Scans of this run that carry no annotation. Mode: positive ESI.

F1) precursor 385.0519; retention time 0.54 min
98.9767:40
136.9395:300
151.0682:25
158.9182:25
176.8738:27
303.0473:430
303.1051:53
303.1261:35
325.0195:177
325.0325:27
325.1074:109
325.1773:55
368.2676:97
368.2871:39
385.0571:1000

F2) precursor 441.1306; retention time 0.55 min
119.0841:78
321.0662:34
381.2049:308
423.0713:39
423.2571:79
441.1311:1000

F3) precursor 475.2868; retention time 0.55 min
59.0629:317
88.0764:22
88.1123:1000
89.1147:171
114.8913:50
119.0894:153
136.9378:109
146.9863:85
249.1259:147
251.0438:55
294.9348:180
358.2438:44
363.1730:266
373.1753:180
376.9201:136
376.9376:136
392.9060:254
393.1575:277
458.3263:100

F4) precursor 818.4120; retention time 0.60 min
119.0859:111
135.0804:27
267.1232:20
281.1384:57
387.1802:241
404.2057:156
415.2115:1000
432.2378:486
818.4085:210

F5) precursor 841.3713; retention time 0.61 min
425.1357:99
426.1382:127
427.1357:255
453.1677:362
454.1710:553
455.1684:1000

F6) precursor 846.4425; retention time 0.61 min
119.0860:127
135.0806:45
281.1384:100
295.1173:26
397.2004:28
415.2104:1000
432.2372:408
846.4398:152

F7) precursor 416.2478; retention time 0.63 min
117.0706:22
119.0857:1000
120.0889:602
135.0802:59
136.0839:38

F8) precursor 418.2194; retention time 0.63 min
79.0561:19
91.0542:26
92.0566:21
117.0724:31
119.0853:563
120.0896:531
121.0922:134
122.0943:24
133.0677:25
135.0775:52
136.0816:79
137.0849:21
147.0689:17
249.1106:23
267.1157:35
284.1464:24
349.2248:20
358.1736:14
400.2149:50
401.2037:72
401.3095:43
418.2197:1000

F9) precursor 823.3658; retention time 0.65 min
409.1611:162
437.1929:1000
453.1685:110
823.3726:257

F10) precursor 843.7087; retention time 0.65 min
415.2084:48
427.1338:46
429.1493:36
429.2043:44
429.2371:21
429.2925:53
432.2455:60
437.1890:58
453.1675:1000
454.1676:63
455.1689:186
456.1657:152
456.1847:58
457.1683:175

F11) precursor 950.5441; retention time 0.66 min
184.0708:46
453.1656:439
454.1700:308
500.3250:25
518.3234:991
534.3101:39
535.1660:98
535.3211:98
536.1712:139
536.3314:1000
890.3598:61
950.5438:285

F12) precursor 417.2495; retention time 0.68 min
91.0547:26
107.0865:21
117.0689:23
119.0857:1000
120.0889:694
121.0925:197
133.0651:22
135.0797:73
136.0840:56
283.1436:26
339.1627:23
357.1768:34

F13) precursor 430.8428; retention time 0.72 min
57.0354:106
69.0316:39
119.0847:820
133.0615:470
133.0688:316
133.0827:54
135.0784:136
279.1210:742
280.1265:235
297.1295:81
413.1971:285
414.2076:285
415.2132:1000

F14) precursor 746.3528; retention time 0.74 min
119.0837:136
135.0794:27
149.0626:35
281.1422:68
332.1611:31
413.8886:26
415.2110:1000
425.1436:22
432.2335:311
453.1528:23
454.1782:66

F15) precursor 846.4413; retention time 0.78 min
119.0859:99
135.0806:28
281.1386:73
415.2111:1000
432.2379:277
846.4406:105

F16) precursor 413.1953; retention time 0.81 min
107.0840:67
111.0426:33
119.0812:66
129.0506:64
133.0636:829
133.0892:28
151.0732:49
199.1127:68
263.1212:39
279.1069:40
279.1223:278
332.2280:59
396.3003:240
413.1972:1000

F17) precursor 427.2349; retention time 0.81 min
59.0621:241
89.0644:17
349.2045:22
365.2020:46
427.2365:1000

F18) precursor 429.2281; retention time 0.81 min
91.0567:16
105.0722:26
117.0713:27
119.0835:655
127.0558:19
129.0522:19
133.0648:29
133.1006:386
135.0827:15
147.0720:20
149.0521:21
149.0959:62
151.0732:21
175.0184:45
257.0536:54
313.1179:340
318.9139:45
369.1788:495
387.1985:66
429.2220:1000

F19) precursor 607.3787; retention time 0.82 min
102.1251:28
193.1664:22
331.1318:22
438.1922:17
547.0919:131
590.2260:29
607.3839:1000

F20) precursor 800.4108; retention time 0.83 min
119.0853:123
135.0793:23
281.1364:88
295.1150:21
313.1172:129
369.1805:613
386.2104:328
397.1982:34
415.2101:1000
432.2379:267
453.1635:46
454.1686:25
800.4154:218

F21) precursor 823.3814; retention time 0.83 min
409.1397:63
409.1750:257
409.2453:28
435.7868:23
437.1921:1000
453.1667:193
454.1711:150
455.1681:309
455.2588:21
823.3768:592

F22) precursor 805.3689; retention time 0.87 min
391.1646:116
421.2259:25
437.1936:1000
805.3698:226

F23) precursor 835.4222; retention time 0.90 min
287.1454:36
420.2043:47
421.2177:1000
437.1931:532
439.2295:27
453.1656:66
775.4100:44
835.4117:550

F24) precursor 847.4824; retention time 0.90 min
119.0849:133
120.0887:35
135.0808:36
281.1383:109
282.1409:40
398.1980:20
415.2110:965
416.2148:1000
432.2384:336
433.2407:330

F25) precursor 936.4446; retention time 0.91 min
119.0849:91
135.0796:29
281.1403:71
295.1180:21
393.0857:91
415.2106:1000
432.2395:273
449.1493:605
453.1620:23
466.1773:49
505.2129:133
522.2397:257
616.1764:246
919.3995:38
936.4462:488

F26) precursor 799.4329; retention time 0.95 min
119.0839:102
263.1273:202
385.2209:31
385.3027:229
397.2032:372
397.2165:62
398.2038:488
414.2248:396
415.2123:95
415.2264:127
453.1705:1000
453.1955:99
453.2120:99
454.1755:199
455.1656:166
457.1664:233
479.2383:637
636.1712:118
677.2567:121
739.0796:169
739.2925:127
799.4349:132

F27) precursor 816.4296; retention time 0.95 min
119.0862:214
133.0634:136
251.1268:375
261.1079:67
261.1171:63
263.1286:131
281.1388:114
385.2023:227
397.2037:79
402.2267:325
414.2260:73
415.2097:1000
420.1821:55
432.2414:460
437.2034:103
439.2521:600
456.2684:65
457.2550:165
474.2892:617
495.2115:75
496.2195:95
816.4189:277

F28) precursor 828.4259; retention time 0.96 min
119.0852:211
133.0645:46
135.0777:39
184.0741:22
247.1348:29
263.1280:239
281.1336:25
295.1258:30
395.9272:34
397.2018:1000
414.2281:962
415.2102:576
432.2377:368
460.2762:44
768.2813:23
792.5204:23
828.4357:395

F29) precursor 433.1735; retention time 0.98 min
107.0859:25
119.0857:338
120.0892:160
133.0652:82
134.0681:48
135.0802:141
136.0833:71
281.1391:74
282.1409:145
398.2025:24
416.2149:1000
433.1700:87

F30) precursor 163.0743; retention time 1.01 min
50.0187:75
51.0252:60
53.0385:63
77.0399:595
105.0350:1000
105.0678:39
120.0758:21
135.0779:45
145.0651:46
163.0782:751

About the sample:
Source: Rattus norvegicus
Method: reversed phase LC-QTOF
Feeding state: Fed
Time: 52 weeks of diet
Material: plasma
Genotype: high capacity runner
Treatment: caloric restriction 40%
Study: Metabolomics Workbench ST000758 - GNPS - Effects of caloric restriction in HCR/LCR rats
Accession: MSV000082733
